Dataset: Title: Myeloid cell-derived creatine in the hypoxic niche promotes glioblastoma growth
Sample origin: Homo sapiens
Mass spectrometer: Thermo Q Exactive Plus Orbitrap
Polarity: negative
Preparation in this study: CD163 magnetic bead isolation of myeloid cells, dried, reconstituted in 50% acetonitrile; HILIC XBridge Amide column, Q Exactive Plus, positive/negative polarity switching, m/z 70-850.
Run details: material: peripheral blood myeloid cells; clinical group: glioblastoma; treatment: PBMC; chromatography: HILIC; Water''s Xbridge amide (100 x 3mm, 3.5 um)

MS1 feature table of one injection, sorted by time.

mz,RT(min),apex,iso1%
395.9040,13.74,2.6e4,-
257.1145,13.74,2.3e4,-
154.9488,13.74,1.9e4,-
140.0354,13.74,1.7e4,-
95.0251,13.77,4.8e4,-
357.9483,13.77,4.1e4,-
252.9244,13.81,1.2e5,-
270.9349,13.81,4.3e4,-
141.0111,13.81,4.0e4,-
373.9222,13.81,3.7e4,-
159.9653,13.81,3.1e4,-
151.0514,13.81,2.8e4,-
109.0044,13.81,2.4e4,-
132.9543,13.81,1.9e4,-
330.9022,13.84,4.7e4,-
119.0493,13.84,3.8e4,-
190.0182,13.84,3.6e4,-
587.9804,13.84,2.5e4,-
455.9251,13.84,2.4e4,-
88.0123,13.84,1.7e4,-
82.0414,13.84,1.5e4,-
293.4860,13.87,8.7e4,-
118.8988,13.87,6.7e4,-
96.9737,13.87,6.5e4,-
132.0304,13.87,2.9e4,-
527.9704,13.87,2.6e4,-
142.0162,13.87,1.9e4,-
140.8406,13.87,1.9e4,-
96.9806,13.87,1.7e4,-
119.0385,13.91,2.1e5,-
315.0417,13.91,1.3e5,-
141.0205,13.91,8.5e4,-
426.0229,13.91,6.8e4,-
252.4907,13.91,5.9e4,-
488.7945,13.91,5.6e4,-
343.9956,13.91,5.5e4,-
442.0178,13.91,5.2e4,-
119.0507,13.91,3.3e4,-
118.9896,13.91,3.1e4,-
253.9240,13.91,2.6e4,-
136.9646,13.94,1.5e5,-
119.0202,13.94,4.3e4,-
155.0086,13.94,3.2e4,-
146.0824,13.94,3.0e4,-
143.9916,13.94,2.4e4,-
215.0150,13.94,1.9e4,-
144.0302,13.97,3.0e4,-
262.9539,13.97,2.3e4,-
158.0095,14.01,2.8e4,-
136.0405,14.01,2.3e4,-
96.0091,14.01,1.5e4,-
91.0313,14.04,6.6e4,-
155.0464,14.08,2.0e4,-
92.0256,14.11,3.3e4,-
82.0302,14.11,2.1e4,-
119.0696,14.14,1.0e5,-
118.9992,14.14,8.6e4,-
119.0452,14.14,3.4e4,-
123.9889,14.14,1.7e4,-
134.8948,14.18,8.8e4,-
263.4756,14.18,4.2e4,-
173.0092,14.18,3.9e4,-
87.0203,14.18,1.9e4,-
292.9157,14.21,2.2e4,-
118.0228,14.21,2.1e4,-
158.9702,14.21,2.0e4,-
167.0235,14.21,2.0e4,-
195.0333,14.24,6.0e4,-
119.0816,14.24,3.3e4,-
151.0515,14.24,2.7e4,-
197.0932,14.24,2.3e4,-
98.9736,14.28,9.5e4,-
141.0114,14.28,4.2e4,-
119.0310,14.31,2.0e5,-
126.9050,14.31,1.1e5,-
91.0312,14.31,4.3e4,-
113.0266,14.31,4.3e4,-
159.0664,14.31,3.3e4,-
313.9312,14.31,3.2e4,-
165.0670,14.31,2.3e4,-
125.0434,14.31,2.3e4,-
71.0139,14.34,6.3e4,-
196.0367,14.34,5.0e4,-
274.8871,14.34,2.5e4,-
96.9598,14.34,2.4e4,-
410.8211,14.34,2.2e4,-
123.9020,14.34,2.0e4,-
171.0777,14.34,1.8e4,-
144.0303,14.34,1.8e4,-
96.9356,14.34,1.7e4,-
196.9844,14.34,1.5e4,-
99.0199,14.38,2.8e4,-
482.9615,14.41,1.3e5,-
111.0087,14.41,8.6e4,-
149.0609,14.41,3.4e4,-
281.9725,14.41,2.6e4,-
140.0354,14.41,2.3e4,-
94.0387,14.41,1.9e4,-
198.9181,14.41,1.8e4,-
78.9592,14.44,2.6e5,-
128.0718,14.44,3.7e4,-
192.9583,14.44,1.9e4,-
197.0399,14.44,1.8e4,-
305.0692,14.48,7.7e4,-
611.1483,14.48,6.5e4,-
194.9060,14.48,5.1e4,-
119.0810,14.48,3.7e4,-
402.9958,14.48,3.5e4,-
96.9444,14.48,3.3e4,-
171.1392,14.48,2.8e4,-
138.0562,14.48,2.7e4,-
60.0046,14.48,2.5e4,-
102.0277,14.48,1.9e4,-
119.0006,14.51,9.2e4,-
119.0204,14.51,4.1e4,-
155.0464,14.51,2.3e4,-
185.1184,14.51,2.1e4,-
242.1764,14.51,2.1e4,-
194.9888,14.51,1.9e4,-
141.0112,14.55,3.9e4,-
119.0309,14.58,2.1e5,-
119.1717,14.58,1.2e5,-
60.0660,14.58,2.5e4,-
127.0401,14.58,2.4e4,-
268.8794,14.58,2.3e4,-
215.0148,14.58,1.6e4,-
72.0092,14.58,1.5e4,-
118.8978,14.61,8.7e4,-
91.0312,14.61,6.7e4,-
96.9951,14.61,3.4e4,-
97.0700,14.61,3.3e4,-
96.8686,14.61,3.0e4,-
145.0618,14.61,2.6e4,-
99.0087,14.61,2.6e4,-
96.9598,14.65,1.6e4,-
78.9593,14.68,2.3e5,-
170.9023,14.68,7.2e4,-
254.9746,14.68,3.2e4,-
121.0415,14.68,3.1e4,-
132.9821,14.68,2.3e4,-
60.0048,14.68,1.5e4,-
290.8612,14.71,4.5e4,-
72.9932,14.71,3.0e4,-
196.9843,14.71,2.5e4,-
144.0303,14.71,2.4e4,-
299.0063,14.71,2.1e4,-
292.9156,14.71,1.9e4,-
214.9495,14.71,1.5e4,-
149.9946,14.75,7.0e4,-
98.9737,14.75,6.3e4,-
91.0312,14.75,6.0e4,-
248.9735,14.75,4.2e4,-
159.1028,14.75,2.6e4,-
338.9890,14.75,2.3e4,-
114.0302,14.75,1.9e4,-
112.9993,14.75,1.5e4,-
60.0295,14.78,1.7e4,-
71.0139,14.81,7.6e4,-
202.0264,14.81,2.7e4,-
241.0307,14.81,2.6e4,-
134.8654,14.81,1.9e4,-
147.0300,14.85,7.9e4,-
173.1046,14.85,7.7e4,-
94.9251,14.85,5.3e4,-
269.2124,14.85,3.2e4,-
155.0085,14.85,3.1e4,-
239.0679,14.85,1.6e4,-
119.0420,14.88,5.6e4,-
120.0566,14.88,2.6e4,-
98.9718,14.92,8.0e4,-
61.0203,14.92,5.3e4,-
137.0357,14.92,4.1e4,-
89.1132,14.92,1.6e4,-
198.9757,14.95,3.3e4,-
158.0096,14.95,2.2e4,-
167.0235,14.95,2.2e4,-
131.0826,14.95,2.0e4,-
130.0420,14.98,3.7e4,-
171.0777,14.98,1.6e4,-
62.0213,15.02,7.0e4,-
97.9731,15.02,3.4e4,-
119.0452,15.02,3.0e4,-
113.0357,15.02,2.7e4,-
91.0313,15.05,5.7e4,-
268.9016,15.05,4.2e4,-
128.0718,15.05,3.0e4,-
198.9902,15.05,2.1e4,-
116.9830,15.05,1.9e4,-
123.9888,15.05,1.8e4,-
88.0043,15.08,5.8e4,-
171.0665,15.08,3.1e4,-
92.0334,15.08,3.0e4,-
270.8983,15.08,2.7e4,-
143.0544,15.08,2.6e4,-
198.9182,15.08,2.2e4,-
120.0204,15.08,2.1e4,-
176.9494,15.12,4.0e4,-
306.8353,15.12,2.7e4,-
120.0166,15.12,2.1e4,-
100.0402,15.12,1.5e4,-
145.0982,15.15,7.0e4,-
172.8995,15.15,4.0e4,-
141.0228,15.15,3.8e4,-
212.9282,15.15,2.4e4,-
143.9916,15.15,2.1e4,-
174.0410,15.15,2.1e4,-
88.9359,15.15,1.5e4,-
158.9929,15.18,5.2e4,-
332.9517,15.18,2.0e4,-
138.9877,15.18,1.8e4,-
125.0434,15.18,1.7e4,-
466.8129,15.22,2.8e4,-
109.0043,15.22,2.5e4,-
372.8650,15.22,2.2e4,-
140.0467,15.22,1.9e4,-
146.0247,15.22,1.8e4,-
118.9993,15.25,8.4e4,-
144.0302,15.25,2.2e4,-
118.0229,15.25,2.2e4,-
87.0202,15.25,2.0e4,-
89.0473,15.25,1.9e4,-
197.0934,15.29,2.3e4,-
91.0312,15.32,5.8e4,-
118.0300,15.32,3.2e4,-
94.0298,15.32,2.7e4,-
192.9585,15.32,2.5e4,-
242.1763,15.32,2.5e4,-
227.2020,15.32,1.5e4,-
119.0697,15.35,9.7e4,-
380.9358,15.35,2.4e4,-
171.1392,15.35,2.1e4,-
120.0414,15.39,1.9e4,-
132.0303,15.39,1.5e4,-
168.0433,15.42,3.2e4,-
236.9531,15.45,2.1e4,-
61.0308,15.45,1.3e4,-
119.0308,15.49,2.0e5,-
96.9663,15.49,4.5e4,-
119.0818,15.49,3.8e4,-
257.1147,15.49,2.3e4,-
167.0236,15.49,2.1e4,-
262.9551,15.49,2.0e4,-
159.9654,15.49,1.7e4,-
99.0085,15.52,1.9e4,-
82.0413,15.52,1.3e4,-
61.0204,15.55,5.2e4,-
396.9096,15.55,4.2e4,-
141.0233,15.55,3.3e4,-
134.8654,15.55,2.4e4,-
118.9896,15.59,3.8e4,-
119.0210,15.59,2.9e4,-
120.0203,15.59,2.2e4,-
87.0454,15.59,2.0e4,-
131.0544,15.59,1.5e4,-
61.0052,15.59,9.5e3,-
78.9593,15.62,1.4e5,-
145.0700,15.62,1.8e4,-
198.9904,15.62,1.7e4,-
242.0801,15.65,9.5e4,-
122.0329,15.65,6.1e4,-
368.8360,15.65,3.7e4,-
358.9534,15.65,2.8e4,-
151.0514,15.65,2.5e4,-
299.0061,15.65,2.4e4,-
159.9925,15.65,2.4e4,-
89.0020,15.65,2.2e4,-
86.0252,15.69,2.2e4,-
96.9952,15.69,1.9e4,-
91.0313,15.76,6.5e4,-
119.0254,15.76,4.4e4,-
104.0353,15.76,3.8e4,-
119.0309,15.79,1.9e5,-
120.0567,15.79,2.3e4,-
74.0330,15.79,2.0e4,-
144.0125,15.79,1.9e4,-
102.0277,15.79,1.8e4,-
306.8350,15.79,1.8e4,-
158.9702,15.82,2.6e4,-
143.0544,15.82,2.4e4,-
97.0701,15.82,2.1e4,-
257.1146,15.82,2.1e4,-
315.2548,15.82,1.9e4,-
268.8793,15.82,1.8e4,-
171.0777,15.86,2.8e4,-
165.0671,15.86,2.1e4,-
155.0464,15.89,2.3e4,-
89.1131,15.89,1.6e4,-
287.9118,15.92,3.2e4,-
320.0481,15.92,1.8e4,-
155.0537,15.92,1.8e4,-
212.9282,15.96,2.6e4,-
115.0512,15.96,1.9e4,-
125.0245,15.96,1.7e4,-
374.9277,15.99,3.5e4,-
203.0232,15.99,3.0e4,-
119.0478,15.99,2.7e4,-
138.0197,15.99,2.3e4,-
141.0619,15.99,1.9e4,-
115.0037,16.02,9.2e4,-
143.9915,16.02,2.7e4,-
99.0085,16.02,1.9e4,-
434.8655,16.02,1.9e4,-
144.0303,16.06,3.5e4,-
197.0932,16.06,2.5e4,-
390.9018,16.06,2.0e4,-
89.0026,16.06,1.6e4,-
158.9954,16.09,3.1e4,-
145.0871,16.09,2.8e4,-
123.0565,16.09,2.1e4,-
140.9720,16.09,1.8e4,-
91.0313,16.12,6.6e4,-
521.9838,16.12,3.5e4,-
146.0824,16.12,3.1e4,-
119.0446,16.12,2.4e4,-
254.9746,16.12,2.2e4,-
92.9280,16.16,9.1e4,-
236.9530,16.16,2.9e4,-
82.0301,16.16,2.6e4,-
110.8990,16.16,2.6e4,-
119.0210,16.19,2.3e4,-
214.9495,16.22,1.5e4,-
113.0357,16.26,2.7e4,-
119.0698,16.29,9.1e4,-
91.0313,16.29,7.7e4,-
119.0422,16.29,5.3e4,-
149.0608,16.29,2.7e4,-
99.0086,16.29,2.1e4,-
133.0506,16.29,1.5e4,-
88.0043,16.33,5.8e4,-
87.0454,16.33,1.6e4,-
87.0202,16.33,1.5e4,-
112.0153,16.33,1.2e4,-
336.9713,16.36,1.6e4,-
118.9884,16.39,3.7e4,-
123.9019,16.39,1.7e4,-
146.9660,16.43,1.8e4,-
95.9802,16.46,1.9e4,-
105.0378,16.46,1.8e4,-
61.0308,16.46,1.2e4,-
96.9662,16.49,3.9e4,-
143.0544,16.49,2.8e4,-
157.0618,16.49,2.6e4,-
144.0125,16.49,2.3e4,-
60.0047,16.49,2.0e4,-
140.9720,16.49,1.6e4,-
119.1720,16.53,1.2e5,-
89.1132,16.53,2.8e4,-
97.0702,16.53,2.4e4,-
106.0226,16.53,1.6e4,-
141.1935,16.53,1.6e4,-
74.0329,16.53,1.5e4,-
97.9731,16.56,2.8e4,-
130.0590,16.56,2.4e4,-
242.1763,16.56,2.1e4,-
86.0251,16.56,2.0e4,-
91.0313,16.59,7.1e4,-
119.0808,16.59,3.7e4,-
241.0306,16.59,3.2e4,-
252.9055,16.59,2.8e4,-
290.8614,16.59,2.6e4,-
72.9932,16.59,2.4e4,-
101.0356,16.59,2.2e4,-
335.0521,16.59,1.9e4,-
94.0298,16.59,1.6e4,-
119.0492,16.63,4.6e4,-
165.0671,16.63,1.7e4,-
119.0504,16.66,5.2e4,-
336.8881,16.66,2.1e4,-
96.9600,16.69,2.3e4,-
314.9805,16.73,3.2e4,-
99.0085,16.73,1.9e4,-
278.9866,16.76,2.3e4,-
141.0113,16.80,3.5e4,-
60.0045,16.80,1.7e4,-
119.0314,16.83,1.9e5,-
315.2547,16.83,1.7e4,-
158.9948,16.86,3.4e4,-
123.9888,16.86,2.9e4,-
82.0301,16.86,2.6e4,-
155.0536,16.86,1.8e4,-
74.0330,16.86,1.4e4,-
145.0871,16.90,2.7e4,-
358.9535,16.90,2.4e4,-
95.9803,16.90,1.9e4,-
143.1078,16.93,3.0e4,-
299.0064,16.93,2.9e4,-
120.0566,16.93,2.4e4,-
241.0308,16.93,2.1e4,-
203.0232,16.93,2.1e4,-
123.9020,16.93,2.1e4,-
120.0166,16.96,2.6e4,-
450.8397,16.96,2.3e4,-
119.0699,16.99,8.9e4,-
134.8652,16.99,4.1e4,-
119.0498,16.99,3.8e4,-
151.0514,16.99,2.0e4,-
159.9925,16.99,1.9e4,-
197.0932,16.99,1.9e4,-
60.0296,16.99,1.9e4,-
138.9878,16.99,1.4e4,-
